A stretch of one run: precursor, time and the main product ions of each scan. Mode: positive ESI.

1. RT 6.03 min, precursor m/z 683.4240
[138.053]=5 | [149.869]=9 | [167.071]=9 | [226.955]=8 | [227.123]=5 | [264.133]=8 | [288.852]=7 | [297.248]=9 | [315.094]=7 | [320.266]=7 | [329.237]=6 | [333.785]=6 | [339.181]=7 | [341.119]=7 | [345.263]=7 | [347.211]=6 | [370.881]=11 | [371.153]=6 | [373.789]=6 | [425.253]=6 | [450.929]=8 | [456.359]=6 | [490.818]=6 | [495.065]=6 | [498.303]=5 | [534.329]=6 | [585.726]=5 | [597.335]=6 | [597.763]=7 | [605.354]=7 | [622.778]=6 | [628.778]=7 | [642.139]=7 | [648.641]=6 | [681.811]=6 | [683.433]=100

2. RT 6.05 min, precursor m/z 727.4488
[171.067]=68 | [202.963]=63 | [271.147]=63 | [298.213]=66 | [304.894]=74 | [313.267]=63 | [341.116]=62 | [370.314]=69 | [376.221]=72 | [395.233]=62 | [426.847]=74 | [434.949]=65 | [439.915]=62 | [441.127]=65 | [445.061]=62 | [452.211]=74 | [456.747]=78 | [484.349]=62 | [497.300]=60 | [506.396]=65 | [568.376]=87 | [598.737]=65 | [615.721]=63 | [616.794]=69 | [622.918]=84 | [625.374]=69 | [632.747]=62 | [641.343]=77 | [648.297]=82 | [660.445]=71 | [680.326]=65 | [693.912]=66 | [694.373]=74 | [723.501]=81 | [724.590]=69 | [725.383]=100

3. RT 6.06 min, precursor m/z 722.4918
[175.089]=76 | [247.205]=67 | [265.169]=67 | [328.237]=73 | [335.132]=85 | [361.209]=76 | [362.906]=69 | [375.145]=75 | [387.253]=85 | [394.110]=87 | [409.320]=65 | [413.239]=67 | [428.214]=64 | [441.010]=98 | [444.188]=78 | [468.325]=69 | [573.970]=67 | [640.159]=75 | [641.353]=64 | [656.839]=85 | [672.814]=100 | [686.899]=69 | [705.542]=75

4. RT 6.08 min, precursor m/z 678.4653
[131.049]=67 | [160.122]=60 | [167.112]=55 | [226.949]=49 | [235.141]=60 | [243.119]=100 | [247.132]=48 | [287.072]=71 | [291.198]=53 | [291.235]=69 | [294.048]=51 | [296.079]=52 | [297.182]=64 | [303.234]=66 | [335.135]=55 | [349.180]=53 | [365.135]=51 | [368.218]=51 | [424.150]=58 | [436.158]=49 | [467.171]=64 | [476.154]=62 | [491.780]=48 | [494.764]=51 | [499.530]=78 | [522.220]=52 | [528.786]=48 | [597.321]=40 | [603.255]=49 | [652.027]=67 | [655.284]=52

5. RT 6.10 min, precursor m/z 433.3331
[83.003]=5 | [135.052]=6 | [160.051]=6 | [176.123]=5 | [187.029]=5 | [198.101]=5 | [198.146]=6 | [203.096]=9 | [220.936]=5 | [226.954]=9 | [257.096]=5 | [257.154]=6 | [278.890]=4 | [294.943]=7 | [321.240]=5 | [325.740]=7 | [333.196]=5 | [340.855]=5 | [343.867]=4 | [360.896]=5 | [391.187]=7 | [397.234]=5 | [401.749]=6 | [412.334]=6 | [430.335]=8 | [430.655]=8 | [431.097]=5 | [431.143]=5 | [431.261]=5 | [431.322]=7 | [433.339]=100

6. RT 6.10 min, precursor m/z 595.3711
[141.051]=6 | [154.026]=6 | [165.127]=6 | [171.064]=6 | [174.095]=6 | [199.088]=7 | [230.105]=5 | [244.138]=6 | [249.061]=5 | [263.238]=6 | [276.893]=7 | [287.261]=6 | [317.115]=6 | [317.204]=5 | [327.974]=7 | [347.187]=7 | [351.083]=8 | [351.180]=6 | [377.196]=4 | [379.176]=6 | [404.979]=6 | [414.406]=7 | [451.948]=7 | [453.227]=5 | [453.324]=5 | [453.672]=7 | [509.275]=5 | [523.281]=7 | [529.908]=8 | [546.805]=6 | [551.161]=6 | [567.257]=5 | [568.947]=6 | [595.379]=100

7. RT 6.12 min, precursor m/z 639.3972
[128.867]=68 | [131.102]=64 | [135.120]=51 | [142.060]=100 | [149.093]=56 | [156.078]=76 | [170.085]=67 | [171.058]=51 | [188.065]=60 | [204.990]=69 | [207.133]=57 | [217.060]=76 | [219.092]=62 | [250.029]=64 | [251.157]=83 | [315.183]=53 | [322.207]=50 | [332.173]=51 | [357.192]=75 | [359.268]=56 | [393.459]=56 | [394.857]=54 | [395.285]=54 | [409.107]=58 | [420.228]=53 | [431.201]=58 | [473.244]=58 | [511.267]=56 | [526.341]=51 | [531.724]=75 | [553.293]=90 | [565.978]=65 | [583.018]=54 | [587.704]=72 | [597.029]=56 | [629.363]=61

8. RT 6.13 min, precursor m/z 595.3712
[128.045]=84 | [167.064]=67 | [171.057]=66 | [183.068]=59 | [184.039]=57 | [244.129]=60 | [264.162]=51 | [265.182]=54 | [280.135]=57 | [287.137]=51 | [289.178]=61 | [297.842]=57 | [301.152]=59 | [319.228]=69 | [320.264]=50 | [321.229]=56 | [333.164]=57 | [372.194]=56 | [375.200]=60 | [381.117]=56 | [387.923]=53 | [423.323]=69 | [435.946]=89 | [447.235]=81 | [475.802]=61 | [494.185]=60 | [507.422]=60 | [509.268]=100 | [510.263]=70 | [511.285]=61 | [515.163]=59 | [530.179]=63 | [557.205]=66 | [586.542]=56 | [593.004]=51 | [593.319]=54

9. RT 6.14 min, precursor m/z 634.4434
[95.084]=63 | [155.075]=54 | [166.090]=54 | [191.143]=55 | [227.081]=67 | [235.129]=54 | [240.146]=51 | [247.045]=49 | [251.059]=51 | [301.147]=55 | [302.146]=93 | [309.184]=68 | [317.211]=50 | [322.140]=58 | [334.313]=49 | [335.219]=99 | [359.223]=100 | [362.925]=55 | [419.168]=55 | [428.292]=53 | [430.184]=54 | [434.190]=54 | [449.181]=64 | [454.317]=50 | [502.954]=55 | [513.281]=50 | [519.745]=64 | [534.353]=67 | [557.285]=54 | [566.675]=62 | [579.257]=54 | [580.997]=54 | [593.053]=57 | [606.712]=50 | [616.265]=74 | [617.417]=80

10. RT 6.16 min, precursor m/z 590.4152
[139.075]=32 | [177.113]=43 | [267.958]=41 | [285.134]=32 | [301.142]=38 | [301.207]=36 | [310.035]=41 | [313.209]=47 | [317.211]=41 | [321.162]=37 | [373.051]=36 | [398.397]=50 | [413.062]=37 | [419.254]=35 | [432.297]=34 | [447.302]=44 | [448.191]=41 | [467.374]=36 | [475.286]=35 | [477.319]=38 | [489.295]=44 | [489.678]=48 | [491.265]=36 | [501.963]=40 | [515.087]=32 | [515.425]=33 | [516.162]=35 | [521.448]=51 | [539.107]=35 | [545.076]=36 | [548.091]=36 | [558.621]=38 | [573.342]=43 | [574.405]=43 | [584.981]=38 | [590.414]=100

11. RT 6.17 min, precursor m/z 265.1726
[95.102]=24 | [101.056]=28 | [107.088]=22 | [111.127]=20 | [121.095]=17 | [135.118]=23 | [148.116]=22 | [149.096]=16 | [151.115]=16 | [162.979]=25 | [163.085]=22 | [165.127]=18 | [173.070]=25 | [179.179]=17 | [203.048]=22 | [203.071]=22 | [218.950]=16 | [220.188]=19 | [224.128]=16 | [225.187]=20 | [226.929]=17 | [238.109]=28 | [239.087]=17 | [245.091]=17 | [248.135]=23 | [249.149]=17 | [255.119]=26 | [257.113]=18 | [257.876]=20 | [259.105]=16 | [259.137]=16 | [263.127]=100 | [263.158]=19 | [263.196]=31 | [263.243]=61

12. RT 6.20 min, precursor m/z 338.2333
[95.084]=8 | [122.841]=10 | [128.982]=8 | [148.019]=7 | [149.091]=14 | [165.086]=6 | [166.090]=7 | [167.103]=8 | [175.952]=10 | [177.081]=6 | [180.081]=11 | [182.160]=9 | [183.133]=8 | [187.060]=10 | [195.012]=9 | [203.991]=8 | [206.130]=8 | [218.252]=8 | [223.127]=15 | [225.073]=7 | [229.738]=10 | [233.117]=8 | [233.223]=9 | [234.115]=12 | [235.081]=9 | [235.130]=100 | [236.129]=12 | [237.134]=8 | [261.232]=11 | [263.129]=7 | [264.208]=8 | [292.249]=7 | [296.258]=7 | [301.139]=8 | [319.161]=7 | [321.245]=9

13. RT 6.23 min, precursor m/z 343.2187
[105.003]=7 | [109.103]=7 | [131.889]=7 | [135.051]=8 | [163.041]=7 | [173.070]=6 | [182.980]=6 | [191.143]=9 | [213.084]=8 | [265.171]=10 | [269.321]=6 | [272.923]=7 | [282.893]=9 | [293.141]=8 | [294.202]=8 | [297.063]=6 | [301.129]=5 | [307.932]=8 | [317.175]=6 | [323.749]=9 | [326.329]=7 | [335.194]=6 | [336.193]=6 | [341.205]=16 | [341.270]=11 | [343.223]=100

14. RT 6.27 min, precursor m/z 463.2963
[109.065]=3 | [111.043]=3 | [133.089]=3 | [144.076]=4 | [156.075]=4 | [159.058]=3 | [170.035]=3 | [186.089]=3 | [187.097]=3 | [189.131]=3 | [199.090]=3 | [211.064]=3 | [219.090]=3 | [223.118]=3 | [235.077]=3 | [251.002]=3 | [292.054]=3 | [313.947]=3 | [316.081]=3 | [333.217]=3 | [337.158]=3 | [357.214]=3 | [361.232]=3 | [361.342]=4 | [371.238]=3 | [377.186]=3 | [378.190]=3 | [390.015]=3 | [420.901]=3 | [433.518]=3 | [437.755]=3 | [444.348]=3 | [446.165]=3 | [459.208]=3 | [460.405]=5 | [463.302]=100

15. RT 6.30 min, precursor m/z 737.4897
[107.963]=5 | [115.072]=6 | [131.086]=5 | [133.173]=4 | [207.135]=5 | [243.094]=5 | [273.147]=4 | [275.130]=6 | [281.072]=5 | [319.231]=4 | [337.242]=5 | [381.094]=5 | [383.152]=5 | [416.126]=6 | [418.252]=5 | [434.850]=5 | [436.811]=5 | [438.860]=6 | [443.270]=5 | [461.194]=5 | [489.308]=5 | [491.190]=4 | [528.155]=6 | [552.340]=5 | [557.276]=6 | [575.274]=5 | [605.859]=5 | [625.256]=5 | [645.701]=6 | [647.032]=6 | [681.906]=5 | [737.499]=100

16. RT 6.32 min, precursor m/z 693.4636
[136.059]=81 | [137.061]=75 | [205.954]=63 | [226.956]=93 | [234.072]=64 | [263.128]=69 | [283.969]=63 | [288.929]=69 | [315.675]=85 | [335.158]=61 | [349.166]=63 | [370.058]=69 | [375.184]=81 | [382.163]=72 | [396.176]=63 | [413.244]=69 | [469.192]=63 | [478.651]=100 | [490.833]=61 | [508.006]=69 | [511.151]=72 | [527.899]=63 | [535.209]=75 | [539.218]=66 | [549.173]=78 | [562.820]=75 | [565.648]=82 | [572.004]=81 | [580.254]=63 | [602.958]=81 | [612.747]=73 | [620.125]=85 | [623.968]=87 | [637.438]=64 | [659.546]=63 | [688.064]=66

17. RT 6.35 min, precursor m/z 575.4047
[133.085]=7 | [158.971]=5 | [162.882]=5 | [185.026]=6 | [225.065]=5 | [246.092]=5 | [260.196]=6 | [265.150]=7 | [275.137]=6 | [278.166]=7 | [299.952]=6 | [319.171]=5 | [329.061]=6 | [340.168]=7 | [347.832]=7 | [370.840]=5 | [381.129]=7 | [416.971]=6 | [434.879]=7 | [473.184]=5 | [488.912]=5 | [544.858]=5 | [553.253]=6 | [573.166]=6 | [575.413]=100

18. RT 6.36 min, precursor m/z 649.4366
[145.101]=22 | [207.133]=19 | [226.951]=29 | [227.064]=18 | [251.154]=24 | [317.179]=23 | [359.076]=19 | [365.121]=21 | [368.028]=22 | [385.083]=23 | [419.189]=18 | [430.190]=23 | [482.469]=23 | [512.606]=27 | [514.161]=21 | [520.259]=18 | [541.810]=18 | [565.203]=19 | [579.785]=21 | [582.851]=27 | [590.928]=21 | [595.805]=19 | [606.683]=21 | [642.993]=22 | [646.347]=19 | [647.371]=100

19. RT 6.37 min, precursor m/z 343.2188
[169.097]=30 | [211.067]=41 | [228.234]=28 | [243.097]=29 | [253.088]=27 | [261.227]=27 | [265.127]=33 | [266.185]=27 | [267.134]=36 | [279.905]=25 | [282.040]=24 | [301.135]=27 | [303.235]=33 | [310.241]=31 | [325.675]=35 | [327.794]=34 | [341.165]=31 | [341.210]=100 | [341.267]=23

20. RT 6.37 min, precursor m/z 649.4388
[193.077]=44 | [226.958]=47 | [235.133]=58 | [247.083]=100 | [251.157]=54 | [269.171]=41 | [334.182]=40 | [337.238]=44 | [355.048]=40 | [371.196]=56 | [381.070]=41 | [391.172]=47 | [394.711]=47 | [394.877]=46 | [405.083]=49 | [441.131]=53 | [455.162]=44 | [492.730]=52 | [500.435]=42 | [501.174]=41 | [514.788]=46 | [517.225]=45 | [524.106]=56 | [524.817]=44 | [526.798]=45 | [564.786]=41 | [571.975]=42 | [593.218]=48 | [593.431]=41 | [605.085]=42 | [615.440]=43 | [620.412]=47 | [633.740]=41 | [642.650]=44 | [647.290]=77 | [647.376]=78

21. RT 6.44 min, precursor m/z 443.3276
[61.001]=3 | [109.063]=3 | [124.006]=4 | [142.944]=3 | [207.172]=3 | [218.128]=3 | [229.080]=3 | [263.125]=3 | [264.942]=3 | [279.188]=6 | [288.913]=3 | [331.225]=4 | [334.138]=3 | [339.988]=3 | [345.245]=3 | [352.199]=4 | [353.197]=5 | [363.171]=3 | [369.671]=4 | [370.876]=3 | [375.881]=3 | [377.279]=3 | [377.883]=3 | [378.246]=3 | [386.196]=3 | [388.201]=3 | [397.654]=3 | [397.757]=3 | [399.092]=3 | [407.964]=3 | [422.360]=3 | [440.287]=3 | [441.217]=4 | [441.316]=4 | [441.783]=3 | [443.333]=100

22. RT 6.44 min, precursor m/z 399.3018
[118.068]=26 | [131.035]=40 | [133.069]=31 | [158.980]=31 | [175.105]=28 | [182.057]=29 | [185.137]=31 | [199.029]=40 | [233.176]=30 | [239.237]=31 | [261.886]=34 | [262.915]=26 | [286.318]=32 | [299.138]=34 | [301.152]=31 | [315.953]=26 | [319.225]=100 | [320.224]=24 | [321.200]=28 | [326.207]=33 | [327.145]=28 | [338.899]=33 | [353.208]=31 | [371.198]=27 | [381.357]=29 | [382.329]=31 | [384.180]=26 | [384.293]=33 | [386.673]=35 | [393.750]=26 | [397.286]=44 | [397.329]=35

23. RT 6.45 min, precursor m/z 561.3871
[181.124]=44 | [188.098]=64 | [220.933]=48 | [232.931]=41 | [251.078]=75 | [265.176]=59 | [278.212]=52 | [279.193]=100 | [280.198]=46 | [287.305]=45 | [288.914]=42 | [305.265]=44 | [347.223]=41 | [352.087]=56 | [355.231]=44 | [418.190]=49 | [422.033]=56 | [450.743]=47 | [458.202]=46 | [477.344]=55 | [483.347]=49 | [486.314]=53 | [517.193]=41 | [520.225]=55 | [528.827]=59 | [534.619]=45 | [555.970]=51 | [559.377]=35

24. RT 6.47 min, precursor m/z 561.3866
[117.068]=62 | [138.107]=81 | [158.970]=51 | [216.097]=55 | [221.951]=64 | [263.128]=57 | [271.323]=55 | [279.196]=100 | [297.247]=49 | [307.237]=56 | [322.833]=57 | [341.192]=49 | [341.869]=47 | [354.005]=49 | [356.904]=39 | [357.128]=49 | [381.688]=49 | [399.896]=51 | [433.203]=39 | [464.920]=51 | [491.868]=56 | [497.979]=52 | [499.486]=47 | [501.030]=60 | [506.239]=49 | [506.678]=49 | [512.437]=45 | [515.339]=68 | [536.203]=45 | [546.809]=47 | [552.732]=69 | [559.533]=51

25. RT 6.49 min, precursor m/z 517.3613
[107.087]=83 | [176.895]=72 | [219.005]=75 | [279.076]=100 | [289.181]=68 | [306.153]=66 | [314.007]=100 | [315.190]=70 | [378.890]=72 | [389.249]=74 | [389.862]=87 | [422.868]=66 | [452.783]=72 | [456.313]=85 | [475.216]=94 | [514.869]=83 | [515.375]=85

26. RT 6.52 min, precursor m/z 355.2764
[116.991]=5 | [163.151]=5 | [220.939]=5 | [224.032]=4 | [233.086]=6 | [237.115]=6 | [240.912]=5 | [266.276]=5 | [279.184]=4 | [279.246]=5 | [285.998]=4 | [289.134]=5 | [306.875]=5 | [310.898]=6 | [313.141]=5 | [313.179]=6 | [321.265]=4 | [338.268]=5 | [339.277]=4 | [353.194]=5 | [353.271]=4 | [353.340]=4 | [355.282]=100

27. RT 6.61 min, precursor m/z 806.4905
[164.075]=89 | [182.936]=82 | [229.050]=84 | [232.129]=82 | [245.124]=75 | [278.202]=100 | [286.250]=85 | [310.143]=87 | [341.203]=80 | [367.237]=80 | [377.236]=71 | [432.238]=75 | [447.242]=95 | [453.287]=73 | [490.135]=91 | [527.857]=76 | [626.913]=76 | [640.768]=85 | [641.332]=73 | [667.805]=96 | [676.262]=75 | [688.689]=75 | [693.209]=84 | [725.372]=73 | [735.339]=73 | [735.749]=84 | [740.031]=78 | [745.858]=93 | [747.761]=73 | [749.597]=73 | [767.202]=85 | [768.200]=89 | [794.880]=82 | [803.093]=75 | [803.691]=76 | [804.307]=84

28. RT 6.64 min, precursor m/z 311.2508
[44.925]=3 | [74.924]=3 | [107.081]=3 | [126.136]=3 | [129.045]=3 | [144.086]=3 | [147.114]=3 | [153.862]=3 | [155.107]=3 | [174.131]=3 | [181.148]=4 | [193.087]=4 | [196.016]=4 | [200.887]=3 | [219.167]=3 | [242.244]=4 | [248.238]=3 | [248.903]=3 | [251.153]=5 | [256.069]=4 | [269.187]=4 | [270.138]=3 | [270.314]=3 | [271.054]=4 | [281.131]=4 | [288.923]=4 | [290.115]=4 | [291.911]=4 | [293.260]=3 | [295.202]=3 | [298.694]=3 | [309.132]=7 | [311.255]=100

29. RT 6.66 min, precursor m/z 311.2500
[72.070]=48 | [109.099]=44 | [128.961]=42 | [129.115]=49 | [135.051]=41 | [161.060]=51 | [189.162]=52 | [205.238]=65 | [218.163]=41 | [232.928]=42 | [233.229]=42 | [236.131]=39 | [237.878]=42 | [238.849]=40 | [239.113]=41 | [251.159]=89 | [251.946]=62 | [263.144]=45 | [267.140]=40 | [267.902]=49 | [270.313]=83 | [271.315]=43 | [277.028]=50 | [277.224]=53 | [284.703]=43 | [286.109]=59 | [292.221]=45 | [296.003]=38 | [296.877]=39 | [299.228]=55 | [303.848]=42 | [304.939]=44 | [307.254]=44 | [309.134]=100 | [309.267]=50 | [309.327]=39

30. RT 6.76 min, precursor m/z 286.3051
[107.070]=7 | [109.101]=8 | [135.046]=5 | [143.103]=5 | [201.847]=6 | [209.036]=6 | [212.994]=8 | [220.930]=6 | [221.937]=7 | [226.976]=6 | [240.922]=8 | [241.195]=5 | [242.914]=7 | [252.234]=5 | [253.186]=7 | [261.922]=9 | [268.290]=6 | [271.212]=7 | [275.946]=8 | [284.277]=5 | [284.301]=7 | [284.338]=13 | [286.309]=100

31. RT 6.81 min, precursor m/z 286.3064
[109.064]=7 | [121.095]=6 | [122.102]=7 | [134.102]=7 | [158.011]=5 | [164.040]=6 | [173.039]=6 | [176.155]=5 | [178.137]=8 | [185.905]=7 | [197.987]=7 | [198.954]=5 | [199.181]=6 | [201.186]=5 | [206.060]=6 | [211.113]=6 | [217.198]=6 | [218.933]=5 | [220.936]=7 | [222.899]=6 | [238.985]=7 | [240.912]=7 | [243.244]=5 | [244.120]=7 | [246.920]=7 | [257.250]=5 | [264.147]=7 | [266.221]=5 | [266.929]=7 | [268.101]=8 | [269.795]=6 | [269.926]=8 | [274.969]=8 | [282.325]=7 | [284.328]=11 | [286.310]=100

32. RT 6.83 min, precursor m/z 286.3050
[94.033]=17 | [109.101]=33 | [124.010]=19 | [133.104]=16 | [135.111]=17 | [141.163]=19 | [149.132]=18 | [151.154]=29 | [175.153]=18 | [177.166]=21 | [179.142]=20 | [180.145]=19 | [192.185]=19 | [201.206]=22 | [205.190]=20 | [216.918]=32 | [218.199]=16 | [220.932]=19 | [225.214]=17 | [229.093]=19 | [234.901]=16 | [240.094]=18 | [245.066]=16 | [251.208]=19 | [252.211]=32 | [263.109]=21 | [268.302]=26 | [269.220]=19 | [269.923]=19 | [283.761]=20 | [284.165]=16 | [284.297]=36 | [284.329]=100

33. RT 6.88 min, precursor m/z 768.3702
[154.083]=6 | [249.149]=7 | [256.124]=11 | [332.143]=9 | [339.169]=14 | [357.275]=6 | [361.233]=6 | [368.739]=7 | [369.293]=6 | [384.177]=7 | [386.306]=6 | [443.270]=8 | [459.228]=7 | [462.799]=7 | [477.238]=12 | [478.233]=6 | [498.897]=6 | [504.218]=6 | [581.266]=6 | [583.106]=6 | [590.317]=19 | [591.316]=12 | [610.705]=6 | [629.194]=6 | [634.868]=6 | [640.417]=8 | [647.234]=6 | [657.258]=6 | [683.040]=6 | [690.243]=6 | [704.766]=6 | [713.427]=7 | [751.358]=7 | [753.943]=7 | [765.507]=6 | [768.380]=100

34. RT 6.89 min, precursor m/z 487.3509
[144.938]=7 | [158.963]=8 | [176.086]=7 | [188.093]=7 | [214.916]=7 | [217.075]=6 | [217.985]=8 | [235.154]=7 | [248.229]=7 | [293.179]=7 | [303.242]=8 | [339.193]=7 | [350.886]=8 | [351.834]=6 | [373.197]=6 | [383.149]=8 | [385.188]=9 | [391.231]=6 | [395.831]=8 | [408.858]=9 | [409.132]=8 | [412.933]=7 | [417.113]=8 | [417.935]=9 | [419.111]=7 | [421.302]=7 | [424.185]=8 | [425.825]=7 | [427.247]=6 | [429.706]=8 | [451.002]=8 | [456.828]=6 | [462.337]=9 | [477.193]=7 | [485.250]=7 | [487.356]=100

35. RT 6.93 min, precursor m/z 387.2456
[98.978]=4 | [110.064]=4 | [150.192]=4 | [161.108]=5 | [172.116]=4 | [177.004]=5 | [201.009]=5 | [232.925]=4 | [238.886]=5 | [244.935]=4 | [251.161]=11 | [255.052]=5 | [275.197]=5 | [300.883]=4 | [305.106]=4 | [316.691]=4 | [317.215]=5 | [325.205]=5 | [325.702]=5 | [327.231]=4 | [333.408]=5 | [334.215]=6 | [336.190]=4 | [341.163]=5 | [342.706]=5 | [343.204]=5 | [344.211]=4 | [359.903]=4 | [362.873]=4 | [363.791]=5 | [375.801]=4 | [383.846]=6 | [385.186]=9 | [385.241]=5 | [385.292]=10 | [387.251]=100

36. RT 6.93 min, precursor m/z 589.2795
[100.123]=35 | [131.047]=36 | [151.078]=35 | [160.132]=42 | [172.136]=41 | [178.961]=41 | [200.952]=36 | [221.075]=36 | [226.947]=35 | [263.132]=37 | [269.743]=35 | [276.149]=51 | [293.165]=34 | [301.108]=41 | [309.202]=44 | [311.224]=51 | [313.166]=35 | [314.336]=34 | [339.169]=100 | [340.161]=36 | [341.183]=38 | [342.165]=36 | [355.277]=46 | [374.163]=34 | [375.184]=51 | [402.165]=59 | [402.824]=45 | [425.197]=41 | [438.273]=43 | [459.226]=74 | [460.236]=63 | [460.366]=37 | [460.862]=48 | [489.811]=36 | [532.883]=41 | [544.579]=44

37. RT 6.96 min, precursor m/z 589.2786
[99.061]=28 | [105.068]=18 | [120.064]=20 | [158.114]=16 | [171.060]=15 | [233.950]=24 | [239.234]=19 | [285.141]=26 | [307.123]=14 | [328.018]=20 | [329.165]=17 | [334.142]=17 | [339.169]=100 | [340.178]=46 | [381.160]=18 | [393.147]=20 | [402.170]=29 | [403.179]=17 | [410.336]=15 | [431.237]=19 | [432.235]=18 | [459.225]=96 | [460.232]=31 | [479.287]=15 | [495.837]=25 | [510.135]=18 | [516.850]=17 | [551.302]=19 | [568.862]=20 | [586.499]=16 | [587.348]=22

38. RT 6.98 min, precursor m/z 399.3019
[140.916]=5 | [158.965]=5 | [164.113]=5 | [165.106]=4 | [167.032]=4 | [169.136]=5 | [194.937]=4 | [217.920]=4 | [229.976]=4 | [239.985]=4 | [254.899]=6 | [271.075]=6 | [272.203]=4 | [286.210]=4 | [286.314]=4 | [308.078]=6 | [313.179]=5 | [317.083]=5 | [319.235]=4 | [319.768]=4 | [321.241]=4 | [321.315]=5 | [328.941]=6 | [332.840]=4 | [332.895]=4 | [337.910]=4 | [341.204]=4 | [350.938]=5 | [355.895]=6 | [360.797]=4 | [369.801]=4 | [380.282]=4 | [381.171]=5 | [390.129]=5 | [397.301]=4 | [399.307]=100

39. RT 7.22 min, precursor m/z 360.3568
[91.058]=4 | [129.974]=4 | [132.906]=5 | [133.071]=6 | [137.096]=4 | [141.066]=4 | [151.039]=4 | [158.973]=4 | [186.989]=4 | [194.974]=4 | [196.248]=4 | [207.107]=4 | [209.013]=4 | [218.117]=4 | [257.966]=6 | [259.121]=4 | [268.296]=11 | [272.161]=5 | [277.911]=6 | [293.138]=4 | [300.014]=7 | [300.162]=5 | [301.211]=4 | [302.300]=4 | [302.889]=4 | [315.200]=4 | [315.229]=4 | [322.934]=4 | [326.236]=4 | [326.330]=5 | [328.715]=5 | [332.903]=4 | [335.851]=4 | [337.220]=4 | [358.373]=6 | [360.362]=100

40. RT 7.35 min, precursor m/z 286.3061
[48.948]=5 | [78.964]=5 | [92.993]=6 | [98.977]=6 | [134.849]=5 | [139.115]=4 | [147.114]=5 | [149.098]=4 | [157.121]=4 | [165.096]=4 | [166.095]=4 | [189.172]=4 | [191.046]=5 | [194.165]=4 | [194.195]=4 | [217.188]=4 | [220.940]=12 | [225.141]=5 | [232.102]=5 | [233.219]=4 | [235.132]=5 | [240.112]=4 | [243.147]=4 | [251.207]=4 | [251.232]=4 | [255.137]=4 | [257.243]=4 | [260.118]=5 | [269.216]=6 | [269.291]=4 | [276.022]=4 | [280.147]=5 | [284.269]=4 | [284.293]=6 | [284.328]=15 | [286.310]=100

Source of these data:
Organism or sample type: Cyanobacteria
Instrument: maXis
Preparation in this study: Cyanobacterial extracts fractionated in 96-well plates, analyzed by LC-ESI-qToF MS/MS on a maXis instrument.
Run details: method: LC-ESI-qToF MS/MS, maXis
Study: Cyanobacteria
MassIVE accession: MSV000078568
